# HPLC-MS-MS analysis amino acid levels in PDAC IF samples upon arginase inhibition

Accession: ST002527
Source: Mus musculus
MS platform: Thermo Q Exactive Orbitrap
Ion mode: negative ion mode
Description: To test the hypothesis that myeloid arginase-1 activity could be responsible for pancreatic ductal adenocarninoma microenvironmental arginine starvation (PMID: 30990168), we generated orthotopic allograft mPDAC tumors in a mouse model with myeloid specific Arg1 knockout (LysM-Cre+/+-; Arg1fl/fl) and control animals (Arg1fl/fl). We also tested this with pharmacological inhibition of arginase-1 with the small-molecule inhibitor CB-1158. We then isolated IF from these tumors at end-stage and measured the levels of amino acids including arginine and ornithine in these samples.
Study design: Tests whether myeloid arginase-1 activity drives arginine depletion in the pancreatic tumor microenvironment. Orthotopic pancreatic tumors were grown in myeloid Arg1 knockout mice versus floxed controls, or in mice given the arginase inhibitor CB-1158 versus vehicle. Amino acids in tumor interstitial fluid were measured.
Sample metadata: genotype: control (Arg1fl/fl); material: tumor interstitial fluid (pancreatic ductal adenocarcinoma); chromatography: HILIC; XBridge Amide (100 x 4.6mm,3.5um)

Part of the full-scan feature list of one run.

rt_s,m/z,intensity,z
361,157.0140,1.9e4,-
361,127.0038,1.7e4,-
361,129.0241,1.6e4,-
361,112.0121,1.6e4,-
362,161.0456,1.2e5,-
362,136.0405,9.1e4,-
362,147.0665,2.7e4,-
362,231.9921,2.4e4,-
362,208.6675,1.5e4,-
364,157.0870,1.7e5,-
364,151.0514,1.5e5,-
364,295.0455,1.0e5,-
364,141.0228,8.5e4,-
364,304.0788,6.5e4,-
364,187.0280,5.8e4,-
364,189.0042,5.3e4,-
364,151.0402,5.2e4,-
364,185.0820,5.1e4,-
364,257.0781,4.7e4,-
364,229.1443,4.6e4,-
364,141.0246,3.2e4,-
364,178.0671,2.9e4,-
364,228.1602,2.4e4,-
364,199.0976,2.1e4,-
364,161.0093,2.0e4,-
364,96.9220,2.0e4,-
364,140.8405,1.8e4,-
364,185.0750,1.7e4,-
364,120.0204,1.7e4,-
364,200.0025,1.7e4,-
364,126.0199,1.7e4,-
365,301.1043,5.8e5,1
365,94.9251,1.3e5,-
365,211.0725,1.1e5,-
365,150.0562,3.7e4,-
365,142.0410,3.3e4,-
365,287.0886,2.9e4,-
365,203.0330,2.6e4,-
365,357.1414,2.6e4,-
365,128.0530,2.6e4,-
365,352.9453,2.1e4,-
365,415.3068,1.6e4,-
367,111.0506,8.1e4,-
367,141.1927,2.5e4,-
367,89.1128,2.3e4,-
367,209.0687,2.0e4,-
367,208.0016,1.8e4,-
368,61.0199,5.9e4,-
368,309.2072,5.2e4,-
368,400.3074,1.8e4,-
370,215.8247,9.3e4,-
370,353.1105,7.0e4,-
370,297.2072,4.5e4,-
370,170.9759,3.4e4,-
370,361.2023,2.2e4,-
370,242.9696,1.9e4,-
371,110.9881,2.4e5,-
371,211.8271,1.1e5,-
371,261.0031,1.0e5,-
371,111.0122,9.8e4,-
371,245.0294,8.7e4,-
371,110.7770,5.0e4,-
371,111.5677,4.1e4,-
371,186.9499,4.1e4,-
371,110.4763,3.7e4,-
371,60.0046,1.7e4,-
371,210.9934,1.5e4,-
373,285.0364,2.5e5,1
373,208.9964,2.3e5,-
373,213.8259,1.2e5,-
373,168.9787,1.1e5,-
373,184.9527,1.0e5,-
373,140.8726,4.3e4,-
374,112.0171,5.1e5,1
374,193.0231,3.6e5,1
374,146.9967,3.5e5,-
374,148.9936,9.9e4,-
374,152.8514,5.7e4,-
374,239.0772,4.9e4,-
374,111.2638,4.7e4,-
374,230.8999,3.1e4,-
374,168.9143,2.4e4,-
376,204.0666,5.1e5,1
376,190.9462,3.6e5,-
376,268.7394,1.1e5,-
376,138.8755,1.0e5,-
376,136.8776,9.4e4,-
376,154.8493,8.8e4,-
376,269.0093,7.9e4,-
376,254.9194,5.0e4,-
376,270.7380,4.9e4,-
376,198.7989,4.5e4,-
376,184.8229,3.7e4,-
376,279.9461,3.3e4,-
376,214.9261,3.3e4,-
376,212.9284,2.4e4,-
377,192.9442,4.2e5,-
377,110.9892,2.1e5,-
377,111.0523,1.9e5,-
377,167.8516,1.8e5,-
